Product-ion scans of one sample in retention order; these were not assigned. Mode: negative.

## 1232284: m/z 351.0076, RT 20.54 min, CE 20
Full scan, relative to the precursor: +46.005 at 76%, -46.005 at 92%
# Vs (> 60 %)
172.988 248.990 267.011 283.099
# S (25–60 %)
109.064 142.984 152.987 161.001 178.991 226.993 244.987 270.996 283.263 290.984 310.979 334.006
# M (5–25 %)
106.085 123.081 124.109 129.089 160.864 161.019 164.010 208.800 225.823 279.286 281.329 283.146 283.727 288.123 301.318 315.322 339.994
# W (≤ 5 %)
132.005 161.129 227.975

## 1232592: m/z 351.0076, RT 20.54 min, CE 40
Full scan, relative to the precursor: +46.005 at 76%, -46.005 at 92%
# Vs (> 60 %)
178.993
# S (25–60 %)
113.002 140.999 200.998
# M (5–25 %)
124.033 126.089 144.106 166.859 167.007 168.182 188.859 204.050 209.867 217.136 247.961 269.821 304.332 304.799
# W (≤ 5 %)
103.965 108.849 118.996 135.174 172.063 202.049 202.973 211.178 211.932 214.818 225.113 231.982 263.791 269.239 297.906 307.798 311.684 315.792

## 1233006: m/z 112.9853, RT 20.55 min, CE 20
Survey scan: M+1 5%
# Vs (> 60 %)
103.523

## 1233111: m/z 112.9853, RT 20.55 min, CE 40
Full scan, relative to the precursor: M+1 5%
# Vs (> 60 %)
100.614 109.376
# S (25–60 %)
105.309

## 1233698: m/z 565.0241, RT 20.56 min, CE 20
# Vs (> 60 %)
112.020 182.992 186.998 217.105 236.981 341.003 396.996 431.080 474.795 516.987
# S (25–60 %)
100.932 118.993 148.985 312.988 320.988 321.036 328.988 348.988 360.989 379.002 379.029 381.032 392.986 399.046 400.980 401.008 404.975 415.003 420.985 424.974 439.044 462.013 462.981 464.981 481.020 547.018

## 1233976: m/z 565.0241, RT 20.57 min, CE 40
# Vs (> 60 %)
104.996 119.033 125.095 211.002 265.006 303.004 316.954 352.978 361.000 420.990 426.981
# S (25–60 %)
113.058 125.060 139.002 174.997 191.007 238.994 278.987 279.047 281.010 291.023 299.983 300.021 300.986 314.998 325.986 330.995 332.994 341.003 354.427 370.986 415.937 443.020 478.997 501.500 519.514

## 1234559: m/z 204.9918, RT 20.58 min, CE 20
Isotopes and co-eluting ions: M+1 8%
# Vs (> 60 %)
116.994
# M (5–25 %)
112.998 124.936 126.155 128.021 136.854 137.946 138.915 140.997 144.097 147.996 162.810 175.039 194.215 198.202 199.200 199.904

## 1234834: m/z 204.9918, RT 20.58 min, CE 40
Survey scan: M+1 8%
# Vs (> 60 %)
135.094
# S (25–60 %)
190.074
# M (5–25 %)
103.870 145.982 162.123 163.068 163.912 171.075

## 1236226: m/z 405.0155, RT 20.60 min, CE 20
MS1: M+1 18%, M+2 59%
# Vs (> 60 %)
111.045 125.096 207.998 252.986 281.009
# S (25–60 %)
151.126 173.006 214.990 221.001 240.986 261.016 264.999 270.995 278.984 299.032
# M (5–25 %)
109.937 126.871 130.873 132.117 141.815 173.157 188.887 198.908 217.797 258.191 276.070 281.733 294.329 298.333 299.066 311.377 323.086 339.885 352.746 363.749 382.151

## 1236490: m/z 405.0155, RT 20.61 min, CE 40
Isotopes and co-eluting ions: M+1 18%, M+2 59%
# Vs (> 60 %)
240.989 281.992
# S (25–60 %)
190.991 254.984 305.000 385.028
# M (5–25 %)
132.984 171.851 206.985 213.006 232.077 253.122 286.003 290.328
# W (≤ 5 %)
101.881 121.896 127.141 128.123 128.998 172.059 192.093 217.156 244.017 251.228 252.990 272.742 275.159 277.167 282.024 282.049 328.199 329.385 334.700 359.926 385.053 386.287

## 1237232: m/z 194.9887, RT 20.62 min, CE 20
# Vs (> 60 %)
116.994 137.062
# M (5–25 %)
143.164 175.842
# W (≤ 5 %)
103.010 113.946 117.043 119.973 137.134 142.890 149.812 164.117 166.184 169.001 177.992 181.858 186.824

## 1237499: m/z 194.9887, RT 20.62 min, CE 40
# Vs (> 60 %)
179.121
# S (25–60 %)
140.989 149.884 150.805 153.171 159.162 164.920 169.103 172.109 180.866
# M (5–25 %)
107.938 115.111 136.013 174.227 189.141

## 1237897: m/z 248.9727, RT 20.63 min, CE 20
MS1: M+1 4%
# Vs (> 60 %)
168.990 205.146 248.969
# M (5–25 %)
102.912
# W (≤ 5 %)
202.973

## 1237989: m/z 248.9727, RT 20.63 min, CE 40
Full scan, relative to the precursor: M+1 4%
# Vs (> 60 %)
178.992
# M (5–25 %)
194.791
# W (≤ 5 %)
117.051 172.949 179.042

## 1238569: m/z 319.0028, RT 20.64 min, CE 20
# Vs (> 60 %)
128.991 166.995 278.985
# S (25–60 %)
182.987 190.986 268.978 285.104
# M (5–25 %)
105.070 257.276 260.055
# W (≤ 5 %)
128.151 129.026 136.964 139.059 157.173 159.810 173.160 178.090 178.210 186.905 188.111 189.878 212.986 215.162 220.251 223.114 233.892 242.769 245.159 245.911 249.958 254.983 274.116 288.256 295.320 305.941

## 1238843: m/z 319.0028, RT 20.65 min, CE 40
# Vs (> 60 %)
264.070
# S (25–60 %)
155.010
# M (5–25 %)
160.041 175.833 178.856 199.786 226.813 252.010 257.839 257.984 264.135 305.005
# W (≤ 5 %)
100.079 106.028 140.935 142.910 147.118 157.972 161.856 179.228 182.905 184.998 187.971 195.928 203.980 251.900 258.236 260.818 261.897 262.944 267.775 272.966 280.042 290.945 296.294 310.317

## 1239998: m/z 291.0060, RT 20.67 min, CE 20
# Vs (> 60 %)
135.006 166.989 199.006
# S (25–60 %)
210.993
# M (5–25 %)
181.127 224.899 270.702
# W (≤ 5 %)
107.927 114.136 115.093 142.933 146.112 148.005 148.983 151.164 162.059 162.092 164.064 165.130 187.161 200.244 204.174 211.021 239.756 243.161 261.790 265.040 287.185

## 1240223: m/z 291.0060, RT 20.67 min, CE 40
# Vs (> 60 %)
116.994
# S (25–60 %)
128.995 202.988
# M (5–25 %)
273.897 278.851
# W (≤ 5 %)
105.982 115.952 118.077 121.153 137.073 139.818 141.108 146.975 153.968 168.024 180.025 191.794 235.264 250.006 252.121 266.809 273.771 275.136 275.338 276.279 286.184

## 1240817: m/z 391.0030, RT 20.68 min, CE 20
# Vs (> 60 %)
266.983
# S (25–60 %)
145.010 191.010 211.054 255.006 331.002 350.986 370.974
# M (5–25 %)
101.916 195.001 199.022 216.991 238.031 238.993 261.013 262.973 282.982 287.000 290.985 310.968 374.018
# W (≤ 5 %)
120.958 149.174 173.192 182.215 241.293 245.241 254.201 267.048 279.257 292.221 295.762 345.988 356.229 386.920 387.094

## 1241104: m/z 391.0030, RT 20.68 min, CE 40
# Vs (> 60 %)
116.994 159.003 216.989 241.002
# S (25–60 %)
143.013 146.989 164.996 218.982 227.127 228.986 252.988 266.990 301.982 381.900
# M (5–25 %)
104.996 214.842 250.975 298.068 322.974 323.353
# W (≤ 5 %)
115.088 127.989 139.002 150.174 159.059 178.122 178.814 194.766 228.900 229.052 236.911 277.268 294.150 314.378 317.294 351.650

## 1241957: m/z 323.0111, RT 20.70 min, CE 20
# Vs (> 60 %)
169.008 210.991 302.992
# S (25–60 %)
132.995 152.997 187.014 224.035 226.994 253.006 254.983 303.181
# M (5–25 %)
102.004 224.283 227.011 229.058 239.283 242.983 253.259 258.806 269.953 299.806 309.344 317.332
# W (≤ 5 %)
100.096 111.022 135.004 150.976 153.021 155.846 162.912 169.850 208.911 229.179 253.819 266.945 298.729

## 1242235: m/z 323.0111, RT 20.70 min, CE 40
# Vs (> 60 %)
104.993 116.992 178.988 222.995
# S (25–60 %)
289.712 319.877
# M (5–25 %)
107.869 110.989 114.144 116.128 120.000 128.884 136.858 140.131 144.979 146.040 154.055 159.825 189.902 193.024 195.014 205.782 213.092 213.270 217.956 223.047 232.061 233.885 269.922 283.146 298.008 299.890 304.137 313.670 319.385 320.853

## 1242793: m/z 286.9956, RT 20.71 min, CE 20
# Vs (> 60 %)
266.983
# S (25–60 %)
192.985 238.993 286.998
# M (5–25 %)
218.984 259.987
# W (≤ 5 %)
101.058 111.962 122.985 130.102 132.861 140.115 143.027 143.085 147.097 159.957 160.133 163.897 167.057 172.136 175.160 183.159 196.098 205.072 208.211 208.896 238.760 241.839 247.730 263.977 267.070 268.151 268.201 281.294 284.204

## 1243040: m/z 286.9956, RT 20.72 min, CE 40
# Vs (> 60 %)
190.987
# S (25–60 %)
108.080 112.924
# M (5–25 %)
104.946 116.083 120.149 121.149 128.049 136.046 151.040 151.126 204.865 208.178 209.887 212.149 213.214 214.149 216.165 217.095 247.246 249.951 267.315 268.060 270.336
# W (≤ 5 %)
111.107 116.955 118.932 130.059 193.173 207.787 249.182 280.717

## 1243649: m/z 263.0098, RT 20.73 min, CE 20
# Vs (> 60 %)
222.995
# S (25–60 %)
179.012 195.068
# M (5–25 %)
118.992 157.051 198.986 210.265
# W (≤ 5 %)
107.901 109.147 123.020 128.013 135.066 135.102 137.979 148.043 148.182 152.977 166.065 171.886 173.911 186.829 188.940 190.837 198.124 200.992 201.165 216.097 221.011 222.854 223.046 225.045 226.759 242.234 249.780 251.261 260.200

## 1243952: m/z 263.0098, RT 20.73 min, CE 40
# Vs (> 60 %)
114.993 123.994
# S (25–60 %)
152.995
# M (5–25 %)
138.040 176.974 188.228 189.174 251.955
# W (≤ 5 %)
111.009 113.972 115.029 115.051 115.070 131.865 139.867 139.942 144.962 146.179 164.817 166.136 170.081 171.790 179.130 181.015 186.055 212.109 223.764 229.221 233.016 233.829 236.794 244.121 252.801

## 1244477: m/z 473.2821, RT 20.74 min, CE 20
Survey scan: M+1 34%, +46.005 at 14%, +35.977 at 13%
# Vs (> 60 %)
473.280
# M (5–25 %)
112.986 143.073 153.098 163.075 211.003 222.977 254.007 261.056 264.982 296.093 309.019 310.018 322.964 327.979 348.989 349.022 408.996 433.052
# W (≤ 5 %)
107.930 113.006 138.011 148.111 153.154 178.972 210.900 223.007 228.028 242.091 243.122 294.980 320.028 345.200 366.246 432.927 463.109

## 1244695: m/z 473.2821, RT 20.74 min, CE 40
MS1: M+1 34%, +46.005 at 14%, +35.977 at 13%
# Vs (> 60 %)
473.282
# S (25–60 %)
205.156 277.258 368.999
# M (5–25 %)
169.008 189.124 229.987 237.019 237.115 237.983 251.156 262.002 279.115 302.982 303.988 307.177 309.999 318.962 328.949 359.708 395.063 413.298 440.835 457.246
# W (≤ 5 %)
135.944 197.185 234.978 236.965 257.973 277.292 287.845 316.016 323.980 363.847 406.477 416.257

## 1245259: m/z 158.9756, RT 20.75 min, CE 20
# Vs (> 60 %)
113.006
# S (25–60 %)
101.054 111.092 146.116 148.894
# M (5–25 %)
102.943 121.003 137.893 142.989 153.929

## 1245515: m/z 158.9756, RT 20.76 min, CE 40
# Vs (> 60 %)
137.082
# S (25–60 %)
103.129 105.042 107.885 123.023 150.069 150.166
# M (5–25 %)
118.902 134.945

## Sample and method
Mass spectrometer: Agilent 6560 Ion Mobility
Method: negative mode, DDA, reversed phase lipidomics
Run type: pooled QC
Sample: material: Kidney; chromatography: Reversed phase; Thermo Hypersil GOLD aQ (100 x 2.1mm,1.9um)
Project: Hypertonic stress promotes intracellular lipid accumulation via glutamine anaplerosis
Accession: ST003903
